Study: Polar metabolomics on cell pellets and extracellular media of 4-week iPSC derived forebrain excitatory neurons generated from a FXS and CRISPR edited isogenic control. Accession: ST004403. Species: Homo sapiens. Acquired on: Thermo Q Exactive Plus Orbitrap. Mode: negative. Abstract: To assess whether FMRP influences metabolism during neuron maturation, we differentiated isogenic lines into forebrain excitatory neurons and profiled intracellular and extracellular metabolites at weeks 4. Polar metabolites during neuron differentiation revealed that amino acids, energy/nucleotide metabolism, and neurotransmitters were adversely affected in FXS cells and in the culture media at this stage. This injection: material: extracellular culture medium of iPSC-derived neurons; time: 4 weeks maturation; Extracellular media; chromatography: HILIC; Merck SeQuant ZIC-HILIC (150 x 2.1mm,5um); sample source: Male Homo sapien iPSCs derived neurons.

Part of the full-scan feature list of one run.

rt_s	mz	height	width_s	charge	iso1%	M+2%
132	91.029	5.9e6	10	-	-	-
132	157.122	2.2e6	11	1	13	-
132	114.018	1.3e6	8	-	-	-
133	94.979	1.4e6	11	-	-	-
135	143.107	2.5e7	9	1	9	-
135	87.044	1.4e6	10	-	-	-
138	234.113	1.4e6	7	1	15	-
143	307.134	3.4e6	7	1	13	3
145	106.040	3.9e7	6	-	-	-
145	136.051	2.8e6	7	-	-	-
148	242.566	2.6e6	5	2	15	-
148	337.116	1.5e6	6	1	17	-
149	129.055	9.8e7	9	1	6	1
149	107.035	2.7e7	17	-	-	-
149	108.019	3.2e6	40	-	-	-
149	115.075	2.5e6	10	-	-	-
149	94.003	2.3e6	13	-	-	-
149	486.140	7.1e6	6	1	20	4
152	136.051	3.3e6	4	-	-	-
152	135.044	1.5e6	20	-	-	-
154	118.903	1.8e6	14	-	-	-
154	116.906	1.7e6	14	-	-	-
156	398.088	5.5e7	41	1	15	2
157	797.184	2.6e6	35	1	33	9
160	106.040	6.5e7	6	1	6	-
160	83.024	1.8e7	28	-	-	-
160	109.040	1.5e7	58	1	6	-
160	145.051	1.4e7	40	1	8	3
160	132.056	1.3e7	57	-	-	-
160	91.029	1.0e7	58	-	-	-
160	131.035	9.2e6	40	-	-	-
160	120.056	6.4e6	57	1	7	4
160	134.035	6.3e6	40	1	7	-
160	148.051	6.1e6	40	1	8	-
160	130.040	5.8e6	40	-	-	-
160	157.051	5.6e6	40	1	8	-
160	171.067	5.4e6	40	1	10	4
160	122.035	5.3e6	40	1	5	-
160	121.051	4.7e6	40	1	5	-
160	136.051	4.6e6	11	1	7	-
160	133.051	4.6e6	40	-	-	-
160	159.067	4.2e6	40	1	9	-
160	124.051	4.1e6	57	1	5	-
160	163.062	3.9e6	40	-	-	-
160	107.024	3.8e6	40	-	-	-
160	147.067	3.7e6	40	1	9	9
160	93.008	3.4e6	40	-	-	-
160	175.062	3.2e6	40	-	-	-
160	144.056	2.6e6	40	1	9	41
160	121.040	2.5e6	40	-	-	-
160	189.078	2.4e6	40	1	10	-
160	146.071	2.4e6	57	1	8	14
160	172.062	2.4e6	40	1	8	-
160	149.046	2.3e6	40	-	-	-
160	138.066	2.2e6	58	-	-	-
160	187.062	2.2e6	37	-	-	-
160	177.077	2.1e6	40	1	8	-
160	117.020	2.0e6	26	-	-	-
160	116.024	2.0e6	40	-	-	-
160	137.035	2.0e6	57	-	-	-
160	98.024	2.0e6	60	-	-	-
160	213.089	2.0e6	40	-	-	-
160	108.055	2.0e6	57	-	-	-
160	160.051	1.9e6	40	-	-	-
160	161.046	1.9e6	40	-	-	-
160	119.024	1.7e6	37	-	-	-
160	133.040	1.7e6	37	-	-	-
160	164.046	1.7e6	40	-	-	-
160	158.046	1.6e6	40	-	-	-
160	152.046	1.6e6	40	-	-	-
160	184.062	1.6e6	40	-	-	-
160	216.089	1.5e6	37	-	-	-
160	185.083	1.4e6	38	-	-	-
160	135.055	1.4e6	57	-	-	-
160	135.030	1.4e6	40	-	-	-
160	76.003	1.4e6	33	-	-	-
160	214.073	1.4e6	38	-	-	-
160	225.089	1.3e6	36	1	13	-
160	73.016	1.3e6	53	-	-	-
160	201.078	1.3e6	40	-	-	-
160	161.082	1.3e6	40	-	-	-
160	139.050	1.2e6	40	-	-	-
162	162.066	2.8e6	40	1	11	-
162	198.078	2.3e6	40	-	-	-
162	146.035	2.1e6	40	-	-	-
162	202.073	1.8e6	40	-	-	-
162	210.078	1.6e6	40	1	12	-
162	190.073	1.4e6	40	-	-	-
162	183.067	1.3e6	40	-	-	-
162	212.094	1.2e6	36	-	-	-
162	200.094	1.2e6	40	-	-	-
162	188.057	1.2e6	40	-	-	-
164	204.089	3.8e6	30	1	11	-
171	115.039	6.7e6	20	1	6	-
176	106.040	6.8e7	11	-	-	-
176	81.044	3.4e6	58	-	-	-
176	111.055	2.0e6	58	-	-	-
176	134.071	1.5e6	58	-	-	-
176	75.007	1.2e6	71	-	-	-
177	92.024	6.0e6	58	1	4	-
177	82.029	5.8e6	58	-	-	-
177	136.051	4.7e6	16	-	-	-
177	90.008	3.9e6	38	-	-	-
177	82.040	3.7e6	58	-	-	-
177	110.035	3.6e6	40	-	-	-
177	186.078	3.6e6	40	-	-	-
177	95.024	2.9e6	57	-	-	-
177	173.046	2.3e6	40	1	7	-
177	86.023	2.2e6	43	-	-	-
177	150.030	1.7e6	40	-	-	-
177	97.039	1.6e6	58	-	-	-
177	74.023	1.5e6	44	-	-	-
177	120.019	1.3e6	10	-	-	-
177	147.030	1.2e6	40	-	-	-
177	96.008	1.2e6	41	-	-	-
177	155.035	1.2e6	38	-	-	-
179	83.024	1.8e7	10	1	3	-
179	150.066	4.1e6	58	-	-	-
179	99.019	3.8e6	40	-	-	-
179	111.019	1.9e6	40	-	-	-
179	222.099	1.7e6	18	-	-	-
179	194.104	1.1e6	17	-	-	-
180	107.035	2.9e7	26	1	4	-
180	118.040	6.3e6	40	-	-	-
180	105.045	5.9e6	40	1	9	-
180	123.055	4.5e6	58	1	6	5
180	114.019	2.3e6	41	-	-	-
180	173.083	2.2e6	41	-	-	-
180	125.035	2.0e6	58	-	-	-
180	96.055	1.6e6	58	-	-	-
180	123.019	1.5e6	40	-	-	-
180	138.030	1.4e6	40	-	-	-
180	165.077	1.3e6	58	-	-	-
180	115.014	1.1e6	10	-	-	-
186	101.060	4.0e6	26	1	6	-
187	353.049	1.5e7	16	1	20	-
189	130.040	3.7e6	10	-	-	-
191	106.040	4.5e7	6	-	-	-
191	99.019	2.4e6	21	-	-	-
191	86.023	1.9e6	21	-	-	-
191	126.935	1.3e6	16	-	-	-
193	83.024	1.3e7	14	-	-	-
193	121.040	1.9e6	14	-	-	-
197	106.040	4.3e7	6	1	6	-
197	130.040	4.0e6	7	-	-	-
197	105.045	3.9e6	19	-	-	-
197	136.051	3.3e6	14	-	-	-
197	121.051	3.0e6	14	-	-	-
197	133.051	2.9e6	19	-	-	-
197	107.024	2.5e6	13	-	-	-
206	94.979	2.3e6	78	-	-	-
207	87.044	4.8e6	7	-	-	-
211	166.054	1.2e6	138	-	-	-
217	87.044	7.6e6	16	1	5	-
220	106.040	3.6e7	12	-	-	-
220	107.035	1.4e7	24	-	-	-
220	83.024	1.1e7	9	-	-	-
220	91.029	6.1e6	17	-	-	-
220	131.035	4.0e6	22	-	-	-
220	92.024	3.3e6	7	-	-	-
220	130.040	2.8e6	30	-	-	-
220	136.051	2.7e6	14	1	7	-
220	133.051	2.4e6	26	1	6	-
220	150.066	2.3e6	16	-	-	-
220	121.051	2.2e6	16	-	-	-
220	99.019	2.1e6	19	-	-	-
220	108.019	1.5e6	6	-	-	-
220	114.019	1.1e6	6	-	-	-
222	132.056	6.7e6	23	-	-	-
223	168.066	2.5e6	14	1	8	-
227	174.076	2.3e6	23	1	7	-
229	83.024	9.1e6	6	-	-	-
235	105.045	1.4e6	12	-	-	-
240	106.040	1.7e7	6	-	-	-
252	107.035	1.7e7	7	1	4	-
252	83.024	1.1e7	7	1	3	-
252	109.039	9.3e6	7	1	5	-
252	132.056	8.3e6	7	1	7	1
252	145.051	8.2e6	7	1	7	3
252	91.029	5.8e6	7	1	7	-
252	131.035	4.8e6	7	1	7	21
252	92.024	3.7e6	7	-	-	-
252	118.040	3.7e6	7	1	5	-
252	134.035	3.7e6	7	1	6	-
252	120.056	3.5e6	7	1	6	4
252	130.040	3.5e6	7	1	8	10
252	82.028	3.4e6	7	1	5	10
252	148.051	3.4e6	7	1	8	-
252	157.051	3.4e6	7	1	8	-
252	105.045	3.2e6	7	1	7	74
252	171.067	3.1e6	7	1	8	-
252	121.051	2.9e6	7	1	5	-
252	122.035	2.8e6	7	1	6	-
252	136.051	2.7e6	7	-	-	-
252	133.051	2.7e6	7	-	-	-
252	123.055	2.7e6	7	1	7	-
252	159.067	2.4e6	7	1	8	-
252	163.062	2.4e6	7	-	-	-
252	150.066	2.4e6	7	1	7	-
252	107.024	2.3e6	7	-	-	-
